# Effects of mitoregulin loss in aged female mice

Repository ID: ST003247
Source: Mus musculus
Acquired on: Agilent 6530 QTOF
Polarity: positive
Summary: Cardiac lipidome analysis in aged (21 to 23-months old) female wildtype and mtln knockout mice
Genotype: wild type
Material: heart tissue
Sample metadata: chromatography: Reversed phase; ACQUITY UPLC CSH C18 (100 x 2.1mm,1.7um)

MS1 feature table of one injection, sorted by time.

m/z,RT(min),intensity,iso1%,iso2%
659.645,11.25,4.0e3,51,16
746.750,11.25,3.0e3,49,21
760.765,11.25,2.9e3,52,18
241.221,11.26,2.2e3,-,-
131.162,11.29,5.7e3,-,-
1154.779,11.31,2.8e3,76,30
650.646,11.32,2.6e4,45,13
737.751,11.32,9.5e3,57,17
688.604,11.32,4.7e3,53,27
1611.004,11.32,3.8e3,104,56
632.635,11.32,3.7e3,49,20
1224.858,11.32,3.6e3,67,34
656.653,11.32,2.8e3,48,-
1238.873,11.32,2.2e3,83,42
751.766,11.33,7.5e3,54,18
656.650,11.33,2.2e3,61,-
786.699,11.39,4.6e3,60,-
211.193,11.39,4.0e3,-,-
104.134,11.40,5.9e3,-,-
699.597,11.40,4.9e3,47,20
721.579,11.40,4.7e3,53,22
800.716,11.40,4.5e3,58,22
100.112,11.40,2.1e3,-,-
225.209,11.42,7.6e3,-,-
828.651,11.42,4.7e3,54,-
700.597,11.42,2.6e3,38,-
782.636,11.43,2.0e3,65,29
227.206,11.45,2.9e3,-,-
317.145,11.46,1.6e4,15,-
710.630,11.49,3.2e3,42,18
303.129,11.51,1.1e4,13,-
741.601,11.55,1.9e3,50,-
806.720,11.56,1.9e3,56,26
736.644,11.57,3.5e3,52,-
652.661,11.58,2.5e3,49,-
1536.988,11.58,2.5e3,94,-
502.327,11.58,1.8e3,-,-
1512.990,11.59,4.4e3,96,46
1014.757,11.59,3.3e3,72,30
890.768,11.59,1.9e3,-,-
888.720,11.61,2.1e3,65,-
912.757,11.61,1.9e3,69,-
1545.981,11.62,2.4e4,101,53
1567.969,11.62,1.2e4,88,49
1589.948,11.62,2.9e3,119,57
839.671,11.63,7.1e3,-,-
894.734,11.64,1.4e4,68,-
599.556,11.64,3.2e3,52,-
853.687,11.64,2.8e3,-,-
217.195,11.64,2.8e3,-,-
388.255,11.64,2.3e3,-,-
231.210,11.64,2.2e3,-,-
409.383,11.64,2.0e3,-,-
299.272,11.64,2.0e3,-,-
285.258,11.64,1.8e3,-,-
868.719,11.65,2.9e4,67,22
713.552,11.65,9.3e3,51,17
645.488,11.65,8.3e3,43,-
854.697,11.65,6.4e3,57,24
535.379,11.65,6.2e3,39,17
455.316,11.65,6.1e3,33,-
603.442,11.65,5.7e3,42,24
577.426,11.65,5.6e3,43,17
523.378,11.65,5.4e3,42,15
591.442,11.65,5.1e3,46,-
777.618,11.65,4.9e3,74,32
237.112,11.65,4.9e3,-,-
659.505,11.65,4.7e3,48,-
509.363,11.65,4.6e3,44,-
399.254,11.65,4.5e3,28,-
109.101,11.65,4.3e3,-,-
327.304,11.65,4.3e3,36,-
259.242,11.65,3.5e3,-,-
671.505,11.65,3.5e3,57,30
177.164,11.65,3.4e3,-,-
763.609,11.65,3.3e3,-,-
885.600,11.65,3.0e3,72,28
373.237,11.65,3.0e3,-,-
263.128,11.65,2.9e3,-,-
826.674,11.65,2.9e3,66,42
135.117,11.65,2.8e3,-,-
387.253,11.65,2.8e3,-,-
149.132,11.65,2.7e3,-,-
575.409,11.65,2.7e3,37,-
341.320,11.65,2.6e3,37,-
821.623,11.65,2.5e3,-,-
699.536,11.65,2.5e3,50,-
802.645,11.65,2.4e3,39,-
163.148,11.65,2.3e3,-,-
251.128,11.65,2.1e3,-,-
727.568,11.65,2.0e3,52,-
477.446,11.65,1.9e3,-,-
739.567,11.65,1.9e3,64,-
1612.231,11.66,9.3e3,114,70
467.316,11.66,6.1e3,41,-
441.301,11.66,4.6e3,39,-
191.179,11.66,2.9e3,-,-
205.194,11.66,2.6e3,-,-
507.348,11.66,2.5e3,38,-
245.227,11.66,2.4e3,-,-
203.179,11.66,2.3e3,-,-
793.570,11.66,1.9e3,-,-
273.258,11.68,2.4e3,-,-
801.640,11.69,4.1e3,-,-
664.661,11.69,3.4e3,48,-
1613.003,11.70,2.6e3,95,59
890.745,11.71,2.4e3,68,-
1154.778,11.72,1.3e4,81,33
1589.016,11.72,5.9e3,100,-
1224.856,11.74,9.5e3,88,37
1238.870,11.74,6.0e3,85,42
1462.970,11.74,1.8e3,99,-
331.161,11.78,6.7e3,15,-
225.209,11.78,5.7e3,-,-
261.132,11.78,5.0e3,14,-
344.228,11.78,4.5e3,-,-
211.193,11.81,3.0e3,-,-
809.602,11.81,2.1e3,-,-
239.224,11.82,4.3e3,17,36
945.702,11.82,4.0e3,61,-
995.711,11.82,2.9e3,67,33
961.669,11.82,2.0e3,65,-
227.206,11.82,1.9e3,-,-
1493.949,11.82,1.9e3,85,-
1045.728,11.83,3.6e3,75,31
1061.700,11.83,2.0e3,85,43
1040.771,11.85,1.5e4,69,28
1488.989,11.85,1.4e4,84,-
990.756,11.85,8.3e3,80,-
1464.988,11.85,7.8e3,91,43
1539.001,11.85,7.1e3,96,-
1471.960,11.85,2.8e3,81,-
762.657,11.85,2.3e3,62,-
1110.852,11.85,2.1e3,73,48
815.686,11.87,7.9e3,-,-
839.690,11.87,2.0e3,-,-
1016.772,11.88,5.2e3,72,36
790.571,11.88,2.0e3,-,-
984.821,11.88,1.9e3,63,-
864.711,11.89,8.9e3,61,-
788.668,11.89,5.4e3,57,19
548.504,11.89,4.6e3,40,-
758.572,11.89,2.3e3,-,-
960.823,11.89,2.1e3,-,-
1541.955,11.90,6.7e3,104,56
914.730,11.90,6.5e3,63,-
934.792,11.90,2.5e3,65,45
830.570,11.90,2.0e3,59,-
806.570,11.91,1.4e4,51,-
1503.987,11.91,5.0e3,86,42
810.600,11.91,4.6e3,-,-
792.563,11.91,4.4e3,-,-
808.588,11.91,3.7e3,-,-
782.570,11.91,2.8e3,48,-
1535.936,11.91,2.8e3,86,50
789.671,11.91,2.8e3,37,-
786.605,11.91,2.6e3,-,-
599.504,11.91,1.9e3,43,-
1542.444,11.91,1.9e3,70,-
760.586,11.93,3.7e3,49,-
838.690,11.93,2.5e3,-,-
888.740,11.93,2.3e3,58,-
940.742,11.94,9.6e3,-,-
892.726,11.94,8.7e3,64,-
1010.821,11.94,2.1e3,78,-
760.763,11.96,2.6e3,71,-
754.650,11.97,7.9e3,52,21
709.658,11.97,7.0e3,53,15
391.284,11.97,3.9e3,-,-
833.618,11.97,2.3e3,-,-
502.321,11.98,2.1e3,42,-
1547.989,12.02,6.6e3,74,43
722.648,12.02,3.1e3,-,-
1036.833,12.03,1.0e4,77,33
1523.991,12.03,6.1e3,93,56
1050.847,12.03,5.1e3,72,-
1545.979,12.03,4.4e3,88,-
1569.978,12.03,3.8e3,74,44
997.737,12.03,2.0e3,-,-
971.712,12.04,1.6e4,74,26
987.686,12.04,6.9e3,68,33
1414.972,12.04,3.8e3,89,44
960.806,12.04,2.7e3,65,-
712.645,12.06,2.6e3,54,-
678.675,12.06,2.0e3,49,-
890.729,12.07,1.2e4,61,-
845.666,12.07,2.9e3,64,-
1086.847,12.07,1.9e3,68,44
1016.770,12.08,1.5e4,72,-
1021.729,12.08,3.6e3,-,-
1112.862,12.08,2.4e3,76,36
1063.716,12.08,2.1e3,72,37
1491.005,12.09,2.1e4,96,-
1042.786,12.09,1.9e4,79,32
1047.742,12.09,5.1e3,76,-
895.699,12.09,3.4e3,71,-
1502.997,12.09,2.1e3,-,-
921.699,12.10,8.4e3,62,-
871.683,12.10,5.5e3,65,22
1494.009,12.10,3.7e3,30,-
